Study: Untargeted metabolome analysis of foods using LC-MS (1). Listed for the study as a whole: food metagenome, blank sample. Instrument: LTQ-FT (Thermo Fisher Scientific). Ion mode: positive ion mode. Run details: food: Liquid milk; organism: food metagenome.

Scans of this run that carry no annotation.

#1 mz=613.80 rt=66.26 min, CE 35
<mz_array>227.0841 278.8466 397.2802 433.2277 445.3111 498.9661 501.3710 525.3815 533.6514 540.9913 553.2831 584.5948 595.7953 596.5135</mz_array>
<intensity_array>245 278 198 165 245 266 439 304 1000 190 379 161 529 191</intensity_array>

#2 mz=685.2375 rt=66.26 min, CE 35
<mz_array>202.1583 659.8700</mz_array>
<intensity_array>1000 705</intensity_array>

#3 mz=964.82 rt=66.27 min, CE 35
<mz_array>625.7106 660.9767 799.3188 844.9874</mz_array>
<intensity_array>361 833 1000 711</intensity_array>

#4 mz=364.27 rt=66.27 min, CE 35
<mz_array>112.8464 125.0648 154.9884 166.9486 172.9702 202.8007 244.8979 305.1742 306.3388 315.2246 345.7732 346.3963 347.1903</mz_array>
<intensity_array>154 93 63 49 110 87 146 1000 54 58 111 49 947</intensity_array>

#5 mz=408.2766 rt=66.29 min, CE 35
<mz_array>155.0524 186.8684 215.2075 219.1895 229.1247 232.1632 268.9846 286.2823 331.3565 337.3417 356.9398 362.2455 363.3697 367.3237 371.9901 389.4785</mz_array>
<intensity_array>529 248 168 666 618 198 227 286 593 1000 907 494 286 375 331 509</intensity_array>

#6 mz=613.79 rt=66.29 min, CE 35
<mz_array>281.0014 299.0545 355.0541 499.4095 511.5604 595.5354 596.3346</mz_array>
<intensity_array>71 219 103 291 248 1000 342</intensity_array>

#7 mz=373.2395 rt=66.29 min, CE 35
<mz_array>189.0179 213.8911 261.2762 283.9352 339.2666 354.6703</mz_array>
<intensity_array>288 62 258 126 51 1000</intensity_array>

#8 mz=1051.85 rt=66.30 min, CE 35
<mz_array>360.6628 640.9257 971.3959 1006.7773</mz_array>
<intensity_array>47 130 1000 309</intensity_array>

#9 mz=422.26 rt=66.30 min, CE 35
<mz_array>155.0206 185.0264 187.0928 215.0954 217.0321 223.0869 243.2728 248.0415 253.2253 257.1455 261.1776 265.0663 275.2452 279.2740 287.0208 354.9592 373.1429 380.8341 384.6941 386.9646 391.0694 404.3083</mz_array>
<intensity_array>291 274 97 139 373 775 238 221 460 159 97 713 418 364 425 432 118 97 216 824 735 1000</intensity_array>

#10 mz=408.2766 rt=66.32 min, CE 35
<mz_array>143.0844 165.0165 179.1361 211.1142 226.9802 319.3454 337.4097 345.0342 360.2294 372.8359 376.9421 391.2180</mz_array>
<intensity_array>342 228 413 307 203 165 246 192 207 1000 179 570</intensity_array>

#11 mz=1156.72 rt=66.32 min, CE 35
<mz_array>624.7268 745.8698 752.0248 768.9448 829.3125 1148.0752</mz_array>
<intensity_array>340 207 366 265 292 1000</intensity_array>

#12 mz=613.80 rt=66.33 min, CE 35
<mz_array>360.2748 409.3588 475.0591 509.4694 595.3809</mz_array>
<intensity_array>314 272 325 1000 173</intensity_array>

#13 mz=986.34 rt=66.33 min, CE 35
<mz_array>555.8447 794.4268 882.0571 950.3104 969.3556</mz_array>
<intensity_array>133 311 113 1000 511</intensity_array>

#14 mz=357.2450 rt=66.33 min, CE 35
<mz_array>135.1703 170.0528 216.7933 243.2697 251.2966 265.3082 271.0621 279.0895 283.3277 292.2725 296.2006 305.2056 310.2319 315.2302 323.3004 324.1269 328.2620 341.1671</mz_array>
<intensity_array>34 17 13 18 60 55 17 22 14 20 37 27 53 60 189 21 24 1000</intensity_array>

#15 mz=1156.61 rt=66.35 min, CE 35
<mz_array>349.4968 850.1262 1035.1177 1096.7847</mz_array>
<intensity_array>248 139 208 1000</intensity_array>

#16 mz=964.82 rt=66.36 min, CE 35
<mz_array>751.4018 841.0467 948.0988</mz_array>
<intensity_array>244 1000 927</intensity_array>

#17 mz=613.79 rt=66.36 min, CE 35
<mz_array>403.1638 407.6566 453.1299 482.9208 540.3000 555.4922 558.1339 568.3276 577.0063 595.3162 596.5486</mz_array>
<intensity_array>543 67 132 221 93 1000 214 299 100 203 476</intensity_array>

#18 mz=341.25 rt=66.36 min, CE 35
<mz_array>109.0973 120.0671 135.0272 141.1714 147.0048 161.0028 163.2139 165.0042 211.1395 256.8275 259.2977 266.2789 277.1696 285.2078 287.1812 291.9459 305.2596 323.3338 325.3980 332.2705</mz_array>
<intensity_array>22 19 14 22 60 29 22 18 68 34 21 18 10 26 33 18 47 1000 20 50</intensity_array>

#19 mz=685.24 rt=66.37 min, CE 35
<mz_array>224.9429 304.3601 324.0549 339.4119 380.4675 433.3647 457.3484 489.3316 515.6201 517.4876 525.4859 546.8448 633.4866 647.1243 648.8284 654.3032 656.7073 666.1641 666.9843 667.9187</mz_array>
<intensity_array>75 202 88 394 719 249 254 149 466 144 149 112 413 204 101 452 155 95 1000 195</intensity_array>

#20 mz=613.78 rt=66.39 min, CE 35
<mz_array>225.2448 269.8478 453.3317 481.2741 500.0124 533.2513 539.4814 541.3688 555.4617 569.0897 594.8229 596.3220</mz_array>
<intensity_array>158 229 121 1000 158 550 229 151 172 146 343 994</intensity_array>

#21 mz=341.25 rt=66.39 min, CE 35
<mz_array>112.9105 121.1543 142.9648 151.1454 161.0714 179.0236 181.0389 182.8326 187.1263 199.2414 243.2513 259.2394 266.0976 266.8425 270.1464 271.1666 281.3111 295.3131 299.1093 322.1557 323.3250 327.3034</mz_array>
<intensity_array>35 52 14 33 17 25 40 19 58 18 25 14 14 36 39 39 21 112 77 77 1000 48</intensity_array>

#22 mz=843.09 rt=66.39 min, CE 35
<mz_array>574.3450 763.0744</mz_array>
<intensity_array>590 1000</intensity_array>

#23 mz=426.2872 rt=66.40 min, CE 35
<mz_array>171.0701 189.1400 210.7849 215.1216 249.1926 253.1225 255.0410 256.9400 277.2415 305.1541 321.3823 346.7935 363.3733 368.4410 381.9386 390.2094 390.8213 408.0740 409.3580</mz_array>
<intensity_array>334 342 138 292 474 213 218 362 412 720 218 813 126 344 909 719 176 1000 568</intensity_array>

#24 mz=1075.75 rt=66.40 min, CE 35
<mz_array>576.5823 812.9813 889.7557 1032.0061 1035.8151</mz_array>
<intensity_array>277 863 250 1000 627</intensity_array>

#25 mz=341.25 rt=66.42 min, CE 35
<mz_array>107.0096 132.8550 156.9290 162.9634 168.1465 169.2106 175.0628 176.8468 195.1043 203.0079 211.2487 212.1815 245.0268 247.2010 257.2714 261.0818 271.1887 295.1907 305.3036 313.1388 323.3331</mz_array>
<intensity_array>12 25 16 28 17 10 36 20 10 63 12 13 20 18 19 10 24 14 42 16 1000</intensity_array>

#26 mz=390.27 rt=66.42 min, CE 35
<mz_array>139.0994 162.8734 197.0279 225.0754 258.3182 259.0853 259.8232 260.8530 265.0381 273.1577 275.3285 297.9556 309.2938 311.3362 327.0963 337.3873 341.2757 344.3987 354.7007 359.1418 372.2455 373.2013</mz_array>
<intensity_array>42 27 27 32 47 19 22 29 15 21 14 19 115 27 64 21 1000 28 239 252 42 269</intensity_array>

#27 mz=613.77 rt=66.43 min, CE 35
<mz_array>237.0339 316.0350 328.8430 367.3886 369.4125 381.1289 383.1107 410.3707 425.4088 429.5195 457.7079 479.4786 516.6566 524.2223 553.5849 593.0400 595.2120 596.3339</mz_array>
<intensity_array>451 146 126 374 184 202 177 223 426 1000 150 578 157 167 181 167 94 590</intensity_array>

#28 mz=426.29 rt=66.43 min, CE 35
<mz_array>204.1231 223.0803 245.2617 251.0476 306.3677 332.3324 338.1396 373.0619 380.1792 408.3672</mz_array>
<intensity_array>250 344 991 607 998 568 629 801 272 1000</intensity_array>

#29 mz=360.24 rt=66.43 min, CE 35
<mz_array>146.8945 151.0147 167.1695 177.0395 189.1978 209.0220 211.0759 213.1337 220.1491 241.0629 249.1849 251.1142 257.1840 263.1587 266.9927 297.1652 308.9994 311.1457 324.7849 328.9906 342.1200 343.0339</mz_array>
<intensity_array>217 67 95 45 116 128 101 61 49 46 148 52 88 79 89 96 81 349 375 102 1000 608</intensity_array>

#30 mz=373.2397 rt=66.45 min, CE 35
<mz_array>115.0153 136.8782 175.0231 187.0321 197.1767 214.8184 236.0989 247.1821 249.1472 257.0721 261.1382 279.2468 283.0541 286.0847 313.1000 327.1797 329.8893 337.3478 354.7544 355.3955 356.8323 364.1906</mz_array>
<intensity_array>43 46 52 31 30 79 25 46 48 52 107 29 60 33 52 82 64 191 180 1000 63 115</intensity_array>
